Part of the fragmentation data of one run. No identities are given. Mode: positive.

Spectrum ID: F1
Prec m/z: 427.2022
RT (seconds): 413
84.9930: 37; 109.0722: 21; 130.0522: 15
131.0563: 18; 145.0750: 26; 147.0519: 19
147.0893: 23; 149.0709: 17; 159.0478: 18
159.0909: 20; 171.0888: 17; 183.0622: 17
183.0930: 27; 185.1064: 17; 193.0318: 16
201.0707: 25; 203.0821: 52; 215.0890: 21
225.1073: 20; 229.1001: 22; 239.1606: 28
245.1142: 19; 265.1439: 17; 267.1582: 38
268.1600: 16; 285.1667: 18; 295.1545: 16
335.1507: 37; 367.1788: 936; 368.1263: 21
368.1802: 182; 369.1840: 27; 369.2948: 16
385.1889: 25; 395.1720: 23; 427.2021: 1000

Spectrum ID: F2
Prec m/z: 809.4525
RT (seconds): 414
133.0729: 80; 184.0495: 153; 239.1602: 199
249.1497: 80; 257.1729: 80; 267.1579: 295
285.1707: 317; 295.1564: 435; 299.1888: 136
313.1676: 1000; 314.1711: 217; 327.1872: 91
331.1783: 209; 345.1945: 190; 346.1991: 72
459.1945: 112; 533.3391: 81; 551.3528: 156
561.3329: 141; 562.3380: 74; 579.3508: 158
580.3486: 107; 589.3316: 136; 597.3578: 127
607.3419: 156; 608.3482: 96; 611.3729: 138
621.3503: 80; 625.3501: 120; 626.3561: 76
629.3795: 76; 639.3693: 195; 640.3694: 77
657.3765: 138; 658.3818: 75; 807.4369: 99

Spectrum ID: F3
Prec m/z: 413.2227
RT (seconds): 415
105.0384: 27; 119.0552: 35; 129.0399: 21
131.0568: 45; 133.0718: 33; 143.0590: 42
145.0734: 31; 149.0692: 26; 155.0583: 30
157.0748: 36; 159.0549: 26; 159.0908: 41
161.0699: 20; 165.0667: 30; 169.0777: 42
171.0938: 39; 173.0737: 24; 173.1086: 27
183.0932: 45; 185.1119: 22; 187.0532: 23
187.0894: 24; 189.1051: 20; 197.1109: 52
201.1059: 37; 211.1273: 37; 215.1245: 29
225.1079: 22; 239.1253: 21; 243.1198: 23
253.1776: 41; 271.1911: 22; 353.1984: 1000
354.2010: 203; 355.2089: 20; 413.2230: 572

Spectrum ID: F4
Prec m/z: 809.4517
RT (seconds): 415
133.0717: 71; 184.0515: 131; 239.1619: 224
241.1786: 92; 243.1210: 78; 249.1471: 87
257.1722: 113; 267.1585: 315; 285.1709: 339
295.1548: 481; 296.1587: 74; 299.1865: 124
313.1675: 1000; 314.1713: 217; 327.1842: 96
331.1787: 230; 345.1956: 180; 413.2233: 69
459.1953: 87; 533.3389: 85; 551.3489: 114
561.3353: 144; 562.3365: 70; 579.3490: 195
580.3474: 117; 589.3325: 151; 597.3586: 96
598.3564: 72; 607.3395: 166; 608.3465: 112
611.3748: 145; 625.3544: 127; 639.3691: 157
640.3690: 80; 657.3785: 179; 658.3846: 91

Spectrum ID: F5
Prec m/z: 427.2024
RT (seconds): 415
84.9923: 42; 95.0510: 17; 119.0542: 16
120.0271: 77; 129.0417: 17; 131.0578: 33
149.0717: 35; 159.0889: 17; 161.0708: 24
179.1184: 24; 183.0943: 44; 184.0542: 31
187.0522: 22; 197.1128: 30; 198.9533: 230
199.9599: 28; 200.0972: 17; 200.9527: 160
203.0807: 29; 213.1448: 21; 215.9824: 34
217.9841: 23; 224.1378: 17; 228.2108: 18
267.1596: 32; 286.1751: 18; 295.1524: 22
339.1868: 28; 343.1811: 22; 351.1774: 17
367.1787: 1000; 368.1843: 178; 369.1855: 32
385.1870: 45; 425.3492: 17; 427.2032: 888

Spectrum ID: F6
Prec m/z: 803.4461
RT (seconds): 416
184.0528: 76; 295.1545: 34; 313.1662: 58
331.1814: 29; 353.2006: 178; 354.2033: 41
367.1811: 117; 385.1886: 83; 397.1913: 59
398.1986: 21; 399.2036: 290; 400.2108: 75
413.2230: 1000; 414.2272: 264; 415.2301: 46
426.1967: 50; 427.2024: 155; 428.2028: 39
440.3114: 646; 441.3149: 163; 442.3113: 63
459.1945: 37; 579.3375: 35; 681.3766: 33
682.3835: 37; 741.4006: 89; 742.4030: 48
743.4121: 274; 744.4211: 125; 745.4277: 46
746.4349: 25; 800.4128: 26; 800.6111: 49
801.4207: 307; 801.6189: 32; 803.4379: 755

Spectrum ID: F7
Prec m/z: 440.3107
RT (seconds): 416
124.0071: 15; 125.0158: 11; 130.0006: 11
149.0545: 7; 152.0422: 96; 153.0468: 10
163.0727: 9; 166.0600: 21; 176.0827: 10
194.0936: 15; 222.1271: 13; 236.1439: 15
264.1791: 8; 282.1520: 6; 306.2276: 9
360.3139: 56; 361.3172: 14; 362.2934: 13
376.3100: 195; 377.3111: 44; 425.2856: 24
437.2995: 6; 437.8036: 6; 440.3106: 1000

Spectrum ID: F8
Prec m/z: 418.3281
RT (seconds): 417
90.0028: 37; 108.0156: 132; 112.0444: 11
126.0630: 13; 133.9987: 13; 326.3318: 10
336.3152: 436; 337.3177: 93; 338.3226: 12
354.3265: 1000; 355.3300: 212; 356.3326: 28

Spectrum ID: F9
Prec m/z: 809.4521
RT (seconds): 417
184.0501: 59; 199.0900: 24; 239.1608: 62
257.1743: 29; 267.1576: 97; 285.1718: 85
295.1557: 140; 296.1581: 35; 313.1671: 339
314.1704: 82; 327.1805: 31; 331.1783: 54
345.1958: 71; 346.1996: 26; 373.1931: 35
376.3099: 43; 440.3111: 1000; 441.3146: 260
442.3120: 78; 551.3491: 36; 561.3330: 44
579.3477: 66; 580.3490: 30; 589.3301: 53
590.3390: 25; 597.3571: 45; 607.3434: 70
608.3433: 29; 611.3695: 25; 625.3488: 51
626.3545: 29; 629.3813: 29; 639.3700: 51
640.3690: 41; 657.3812: 70; 658.3801: 36

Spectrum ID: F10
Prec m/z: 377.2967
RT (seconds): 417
81.0344: 36; 83.0499: 24; 95.0522: 51
107.0512: 30; 109.0334: 63; 109.0674: 53
119.0541: 54; 121.0702: 59; 123.0507: 458
124.0537: 72; 131.0541: 30; 133.0742: 33
135.0532: 46; 137.0673: 80; 145.0747: 31
147.0885: 61; 157.0772: 23; 159.0928: 31
165.1018: 23; 173.1096: 31; 175.1266: 28
177.1391: 28; 179.1206: 1000; 180.1243: 105
181.1255: 31; 187.0904: 25; 193.1374: 29
239.1609: 30; 257.1701: 34; 267.1537: 32
303.2169: 30; 321.2300: 470; 322.2342: 96
335.2459: 52; 359.2859: 77; 377.2963: 805

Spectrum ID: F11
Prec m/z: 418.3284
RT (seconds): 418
90.0029: 38; 108.0160: 162; 112.0443: 13
126.0617: 14; 133.9984: 10; 326.3328: 13
336.3155: 530; 337.3188: 109; 338.3227: 13
354.3268: 1000; 355.3300: 203; 356.3326: 27

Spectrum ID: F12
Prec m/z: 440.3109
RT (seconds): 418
93.9927: 6; 124.0076: 10; 125.0147: 9
130.0017: 8; 149.0542: 13; 152.0420: 101
166.0609: 18; 177.0855: 5; 180.0749: 5
194.0925: 17; 211.0743: 12; 222.1258: 8
236.1455: 17; 264.1779: 13; 306.2260: 11
360.3130: 69; 361.3185: 17; 362.2964: 15
376.3105: 194; 377.3135: 44; 378.3188: 5
421.2631: 10; 425.2889: 27; 426.2888: 8
437.3069: 7; 440.3112: 1000

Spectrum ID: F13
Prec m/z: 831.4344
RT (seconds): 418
313.1662: 7; 367.1791: 140; 368.1826: 37
427.2027: 153; 428.2057: 39; 429.2110: 7
440.3107: 23; 667.3989: 41; 668.4011: 19
679.3616: 6; 711.3900: 200; 712.3931: 102
713.3984: 27; 727.4210: 42; 728.4244: 22
729.4191: 7; 771.4117: 387; 772.4160: 205
773.4185: 49; 774.4191: 11; 831.4338: 1000

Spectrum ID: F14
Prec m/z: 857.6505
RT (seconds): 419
104.0738: 140; 184.0497: 53; 257.1707: 31
267.1623: 71; 285.1707: 72; 295.1549: 163
299.1873: 34; 313.1661: 393; 314.1730: 96
327.1843: 34; 331.1792: 92; 345.1957: 127
373.1892: 93; 374.1991: 51; 405.2171: 42
439.2717: 31; 440.3104: 1000; 441.3138: 244
442.3114: 50; 482.3579: 96; 561.3358: 38
579.3508: 38; 589.3344: 36; 597.3623: 52
607.3412: 82; 608.3486: 39; 639.3693: 34
640.3779: 36; 657.3835: 136; 658.3820: 59
669.6060: 47; 689.4124: 45; 717.4079: 46
809.4535: 46; 854.5108: 187; 855.5124: 107

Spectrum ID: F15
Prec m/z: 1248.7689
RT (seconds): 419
427.2043: 27; 440.3123: 30; 711.3948: 13
727.4207: 12; 771.4119: 92; 772.4145: 48
773.4214: 12; 831.4337: 1000; 832.4362: 539
833.4395: 139; 834.4465: 23

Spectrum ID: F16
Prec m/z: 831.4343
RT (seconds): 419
313.1691: 5; 367.1792: 139; 368.1826: 34
427.2026: 160; 428.2061: 45; 429.2101: 6
667.3997: 34; 668.4044: 16; 679.3625: 6
711.3898: 191; 712.3940: 93; 713.3975: 23
727.4210: 30; 728.4241: 17; 771.4121: 322
772.4156: 162; 773.4186: 38; 774.4193: 9
831.4344: 1000

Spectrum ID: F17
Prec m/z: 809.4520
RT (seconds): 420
184.0510: 52; 215.0884: 61; 235.0942: 58
239.1612: 199; 249.1473: 67; 257.1736: 130
267.1591: 249; 268.1625: 68; 285.1359: 63
285.1707: 292; 286.1746: 78; 295.1561: 384
296.1594: 95; 299.1867: 107; 313.1676: 1000
314.1712: 256; 327.1851: 81; 331.1799: 169
345.1955: 237; 373.1917: 66; 551.3508: 73
561.3345: 117; 569.3614: 63; 579.3463: 173
580.3483: 79; 589.3309: 107; 597.3574: 136
607.3400: 179; 608.3452: 85; 621.3578: 58
625.3533: 122; 629.3812: 59; 639.3665: 141
640.3727: 73; 657.3806: 145; 658.3832: 59

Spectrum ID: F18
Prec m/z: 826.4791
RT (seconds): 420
184.0508: 75; 239.1613: 29; 257.1713: 20
267.1564: 24; 285.1720: 51; 295.1564: 57
313.1688: 111; 314.1696: 27; 331.1778: 25
345.1953: 42; 367.1797: 466; 368.1817: 52
373.1900: 19; 385.1931: 14; 427.2025: 580
428.2079: 52; 440.3127: 29; 579.3490: 16
589.3293: 17; 597.3567: 15; 607.3458: 24
611.3711: 12; 625.3512: 13; 639.3638: 12
657.3793: 26; 667.3998: 63; 668.3951: 16
679.3615: 14; 711.3906: 600; 712.3915: 117
727.4229: 52; 729.3989: 14; 739.3916: 13
771.4117: 1000; 772.4130: 146; 789.4319: 14

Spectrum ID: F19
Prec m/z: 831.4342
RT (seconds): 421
367.1787: 141; 368.1824: 34; 369.1862: 7
427.2027: 171; 428.2058: 42; 429.2104: 8
667.3978: 17; 668.4009: 10; 711.3896: 146
712.3922: 68; 713.3987: 13; 727.4215: 12
728.4240: 6; 771.4122: 243; 772.4149: 121
773.4160: 27; 774.4303: 6; 831.4338: 1000

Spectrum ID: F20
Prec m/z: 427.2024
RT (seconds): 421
84.9930: 18; 105.0365: 21; 107.0547: 25
129.0416: 18; 133.0715: 30; 134.0677: 91
144.0529: 21; 145.0730: 26; 147.0561: 24
147.0924: 20; 149.0685: 31; 153.0687: 19
159.0915: 24; 161.0712: 26; 169.0745: 29
171.0915: 24; 173.1090: 28; 180.0779: 67
183.0594: 18; 187.0498: 35; 201.0678: 16
203.0861: 34; 211.0926: 21; 215.1551: 18
220.9133: 17; 225.1077: 25; 235.1318: 21
239.1615: 40; 267.1645: 19; 335.1522: 32
361.1928: 21; 367.1784: 876; 368.1828: 215
369.1885: 28; 385.1911: 21; 427.2017: 1000

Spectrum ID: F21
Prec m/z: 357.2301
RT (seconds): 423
84.9252: 35; 104.9355: 45; 105.0378: 85
109.0707: 30; 119.0562: 29; 131.0581: 53
133.0706: 40; 135.0904: 35; 143.0596: 53
145.0728: 45; 149.1040: 58; 155.0591: 46
157.0757: 46; 158.0832: 41; 159.0911: 39
185.1090: 33; 197.1098: 32; 199.1280: 31
209.1120: 36; 221.0317: 34; 253.1749: 64
331.2008: 28; 355.1825: 133; 355.2117: 291
357.2279: 1000

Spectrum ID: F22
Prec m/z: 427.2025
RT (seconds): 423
91.0199: 24; 95.0532: 35; 107.0526: 21
119.0552: 17; 121.0346: 15; 121.0748: 16
124.9717: 16; 134.0667: 20; 143.0560: 28
145.0743: 16; 147.0546: 20; 155.0562: 15
159.0883: 25; 169.0740: 17; 171.0928: 17
173.1087: 22; 175.0905: 22; 187.0543: 18
195.0975: 26; 197.1141: 27; 203.0839: 22
210.2457: 15; 215.0905: 15; 225.1436: 14
250.1565: 17; 267.1587: 40; 274.2411: 17
335.1529: 15; 339.1859: 26; 353.1633: 15
367.1789: 998; 368.1839: 232; 369.1812: 22
385.1964: 40; 386.1948: 21; 427.2023: 1000

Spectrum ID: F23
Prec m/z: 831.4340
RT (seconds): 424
367.1791: 95; 368.1830: 24; 427.2028: 109
428.2062: 31; 667.3992: 16; 668.4045: 7
711.3906: 88; 712.3932: 45; 713.3976: 10
727.4202: 10; 728.4237: 5; 771.4120: 178
772.4156: 93; 773.4191: 25; 831.4341: 1000

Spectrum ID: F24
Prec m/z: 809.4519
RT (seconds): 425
184.0511: 53; 187.0529: 65; 235.0934: 76
239.1620: 174; 249.1471: 55; 257.1748: 103
267.1225: 51; 267.1584: 222; 268.1613: 54
277.1456: 49; 285.1349: 85; 285.1706: 302
286.1749: 49; 295.1555: 309; 296.1611: 66
299.1864: 88; 313.1674: 1000; 314.1712: 249
327.1843: 102; 331.1794: 163; 345.1950: 284
346.1958: 68; 405.2187: 51; 551.3496: 50
561.3345: 72; 579.3458: 101; 580.3468: 52
589.3298: 59; 597.3572: 94; 607.3417: 110
608.3431: 57; 611.3705: 59; 625.3535: 71
639.3686: 116; 640.3736: 49; 657.3796: 81

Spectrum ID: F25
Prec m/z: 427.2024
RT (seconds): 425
79.0128: 18; 90.9412: 21; 98.9485: 24
105.0380: 25; 117.0390: 19; 130.0506: 30
131.0568: 20; 135.0519: 30; 135.0898: 24
145.0741: 31; 155.0603: 19; 159.0886: 19
168.0611: 24; 169.0721: 25; 185.0791: 22
187.0551: 25; 197.0777: 23; 198.1105: 18
203.0833: 31; 239.1656: 39; 249.1440: 26
295.1501: 19; 315.1338: 18; 327.2056: 19
335.1478: 31; 339.1824: 20; 343.1830: 35
345.2158: 18; 367.1780: 990; 368.1813: 239
369.1840: 50; 385.1906: 50; 427.2029: 1000

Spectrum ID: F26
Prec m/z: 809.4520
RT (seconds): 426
187.0527: 81; 215.0873: 46; 235.0940: 71
239.1620: 189; 249.1474: 59; 257.1740: 111
267.1221: 57; 267.1588: 222; 268.1626: 51
285.1343: 74; 285.1704: 271; 286.1740: 68
295.1556: 330; 296.1587: 73; 299.1871: 84
313.1675: 1000; 314.1711: 249; 327.1841: 86
331.1796: 151; 345.1953: 242; 346.1990: 62
405.2188: 56; 551.3508: 55; 561.3339: 62
579.3461: 102; 580.3503: 55; 589.3305: 57
597.3565: 78; 607.3417: 107; 608.3447: 53
611.3728: 48; 621.3571: 53; 625.3531: 72
639.3689: 101; 640.3712: 51; 657.3802: 73

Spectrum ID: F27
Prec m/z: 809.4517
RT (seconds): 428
187.0531: 68; 215.0873: 61; 235.0937: 80
239.1618: 223; 240.1658: 48; 241.1765: 53
249.1480: 53; 257.1736: 120; 267.1217: 64
267.1586: 269; 268.1629: 54; 285.1352: 76
285.1708: 282; 286.1733: 62; 295.1564: 346
296.1599: 79; 299.1870: 77; 313.1672: 1000
314.1711: 239; 327.1829: 87; 331.1791: 150
345.1951: 238; 346.1989: 58; 405.2198: 51
551.3508: 61; 561.3350: 72; 579.3453: 116
589.3305: 63; 597.3547: 86; 607.3429: 113
608.3452: 58; 621.3588: 56; 625.3547: 71
639.3689: 94; 640.3725: 51; 657.3791: 82

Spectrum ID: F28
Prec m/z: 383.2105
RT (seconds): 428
116.0751: 14; 121.0338: 12; 132.9069: 11
145.9411: 11; 306.0648: 11; 353.2059: 14
357.1912: 11; 383.2099: 1000

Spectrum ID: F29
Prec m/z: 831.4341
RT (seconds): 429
184.0507: 6; 367.1787: 119; 368.1826: 28
427.2028: 138; 428.2071: 40; 429.2115: 7
513.3373: 27; 514.3403: 6; 667.3988: 19
668.4022: 9; 711.3885: 110; 712.3905: 56
713.3950: 11; 727.4222: 10; 728.4197: 5
771.4116: 209; 772.4156: 108; 773.4194: 26
831.4337: 1000

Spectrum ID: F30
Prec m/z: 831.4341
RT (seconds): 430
184.0513: 8; 367.1787: 116; 368.1824: 28
373.2498: 6; 427.2029: 140; 428.2061: 33
429.2103: 6; 513.3376: 46; 514.3416: 14
667.3987: 15; 668.4004: 7; 711.3904: 109
712.3926: 48; 713.3972: 12; 727.4204: 11
728.4261: 5; 771.4108: 207; 772.4164: 111
773.4190: 25; 774.4210: 7; 831.4333: 1000

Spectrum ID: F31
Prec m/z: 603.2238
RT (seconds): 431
444.2220: 24; 455.2169: 18; 456.2249: 18
471.2168: 40; 472.2194: 38; 473.2179: 19
482.2076: 48; 483.2091: 88; 484.1901: 56
485.1913: 43; 488.2187: 48; 497.1938: 46
498.2012: 580; 499.2070: 757; 500.2127: 257
501.2173: 73; 502.2266: 18; 512.1827: 27
516.2146: 40; 520.2074: 81; 521.2167: 22
525.1932: 53; 526.1968: 102; 527.2048: 739
528.2085: 301; 529.1896: 115; 530.1877: 51
531.1920: 21; 543.1999: 133; 544.2056: 129
545.2124: 55; 546.2205: 31; 548.2008: 22
559.2363: 26; 585.2097: 23; 603.2235: 1000

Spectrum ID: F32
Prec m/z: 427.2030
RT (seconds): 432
84.9891: 19; 95.0519: 19; 115.0116: 17
118.9894: 13; 119.0568: 25; 131.0562: 20
133.0742: 40; 149.0700: 18; 157.0764: 13
161.1072: 18; 171.0921: 22; 181.0797: 20
183.0966: 33; 185.1083: 15; 187.0502: 17
197.1098: 30; 201.1431: 20; 203.0843: 39
211.0869: 20; 215.1224: 25; 239.1626: 26
241.1760: 16; 267.1628: 23; 299.2138: 23
327.2065: 19; 335.1512: 42; 343.1801: 37
355.2434: 15; 367.1790: 845; 368.1836: 221
369.1891: 27; 373.2536: 20; 375.2949: 13
385.1911: 37; 395.1725: 21; 427.2021: 1000

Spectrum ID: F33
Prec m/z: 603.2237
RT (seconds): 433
84.9950: 33; 161.1094: 41; 449.7790: 43
471.2069: 33; 472.2173: 52; 482.2105: 89
483.2121: 106; 485.1910: 62; 488.2187: 63
497.1894: 64; 498.1985: 664; 499.2081: 705
500.2124: 354; 501.2220: 92; 512.1796: 32
516.2065: 103; 517.2242: 36; 518.2214: 40
520.2064: 108; 521.2120: 37; 525.1895: 93
526.1914: 97; 527.2042: 904; 528.2078: 308
529.2136: 177; 530.1871: 43; 531.2128: 38
543.2019: 181; 544.2050: 187; 545.2213: 44
547.2360: 31; 548.2090: 42; 553.1866: 31
559.2296: 48; 560.2374: 32; 603.2226: 1000

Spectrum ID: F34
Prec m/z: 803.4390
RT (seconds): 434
104.0747: 7; 154.9837: 6; 184.0507: 70
185.0542: 11; 187.0541: 5; 191.9855: 6
285.1701: 7; 313.1663: 7; 367.1782: 50
368.1859: 8; 383.1771: 5; 385.1855: 7
399.2060: 243; 400.2139: 69; 401.1886: 8
401.2256: 13; 427.2025: 102; 428.2065: 29
561.2939: 5; 667.5921: 6; 699.4186: 9
741.4066: 7; 743.4172: 197; 744.4174: 135
745.4227: 54; 746.4266: 9; 800.6101: 30
801.4194: 22; 801.6057: 37; 803.4389: 1000

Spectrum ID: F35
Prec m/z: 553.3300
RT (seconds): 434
93.0360: 181; 119.0553: 180; 121.0348: 344
121.0707: 442; 133.0723: 370; 145.0739: 315
149.0329: 207; 157.0756: 397; 159.0552: 185
159.0910: 196; 163.0870: 179; 169.0759: 342
171.0935: 405; 173.0737: 182; 173.1095: 365
181.0788: 296; 181.0999: 247; 183.0954: 189
185.0734: 221; 193.0780: 183; 195.0955: 274
196.1021: 566; 197.0765: 194; 197.1096: 302
199.1262: 202; 207.0976: 243; 209.1094: 228
211.1293: 1000; 212.1331: 219; 223.1282: 288
225.1446: 323; 237.1461: 344; 245.1166: 191
263.1268: 444; 319.1931: 487; 553.3304: 974

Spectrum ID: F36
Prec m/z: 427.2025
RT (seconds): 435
105.0365: 16; 121.0721: 25; 131.0366: 17
131.0572: 18; 132.0188: 22; 143.0593: 17
145.0766: 32; 149.1069: 24; 158.9405: 17
161.0762: 18; 169.0773: 30; 179.0791: 16
182.0896: 16; 187.0878: 16; 197.1087: 23
203.0836: 35; 208.0680: 15; 225.1436: 25
239.1619: 22; 243.1184: 15; 249.1473: 19
256.1345: 15; 263.1283: 19; 267.1577: 29
295.1592: 20; 335.1508: 24; 340.2174: 18
343.1924: 16; 362.3307: 40; 367.1782: 1000
368.1841: 280; 369.1804: 85; 383.1740: 15
385.1835: 29; 424.3108: 22; 427.2013: 938

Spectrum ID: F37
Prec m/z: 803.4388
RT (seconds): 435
184.0511: 34; 185.0546: 6; 313.1685: 7
367.1796: 31; 368.1882: 8; 399.2063: 143
400.2111: 48; 401.2148: 10; 427.2024: 38
428.2077: 20; 699.4202: 13; 743.4177: 219
744.4202: 118; 745.4265: 34; 746.4268: 7
800.6061: 20; 801.4252: 8; 801.6190: 11
803.4384: 1000

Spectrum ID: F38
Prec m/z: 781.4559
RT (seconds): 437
163.0884: 64; 184.0498: 202; 197.1119: 76
199.0882: 80; 215.1255: 98; 239.1609: 178
241.1778: 71; 257.1737: 276; 258.1788: 68
267.1585: 279; 285.1714: 386; 286.1712: 70
295.1542: 324; 313.1673: 1000; 314.1720: 207
327.1829: 104; 331.1793: 103; 345.1965: 487
346.1995: 100; 533.3402: 73; 551.3496: 67
561.3368: 74; 579.3466: 234; 580.3495: 135
589.3311: 102; 590.3300: 71; 597.3530: 122
607.3422: 191; 608.3456: 86; 611.3693: 87
625.3513: 110; 629.3873: 94; 639.3671: 164
657.3805: 125; 658.3815: 87; 671.4001: 89

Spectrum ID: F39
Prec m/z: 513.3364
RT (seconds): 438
283.2470: 44; 343.1816: 24; 361.2062: 22
381.2879: 47; 513.3359: 1000

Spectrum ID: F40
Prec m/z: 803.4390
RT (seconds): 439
104.0731: 8; 184.0504: 50; 185.0532: 7
186.0603: 8; 191.9806: 11; 267.1565: 6
285.1728: 7; 295.1592: 6; 367.1783: 87
368.1806: 18; 385.1901: 18; 386.1945: 11
398.1962: 7; 399.2061: 300; 400.2131: 71
401.2205: 16; 403.2056: 7; 427.2014: 99
428.2052: 32; 699.4208: 18; 700.4325: 10
711.3862: 5; 743.4154: 391; 744.4203: 180
745.4277: 72; 746.4286: 12; 800.6033: 22
801.4167: 10; 801.6115: 26; 803.4384: 1000

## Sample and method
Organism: Sarcophyton glaucum
Instrument: maXis
Latitude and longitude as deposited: 6.98 N, 134.22 E
Material: soft coral crude extract
Extract: dichloromethane-methanol (1:1)
Method: C18 reverse phase, ESI positive, maXis
Setting: Peleliu
Strain: S. glaucum clade F
Study: Sarcophyton coral samples from Palau
MassIVE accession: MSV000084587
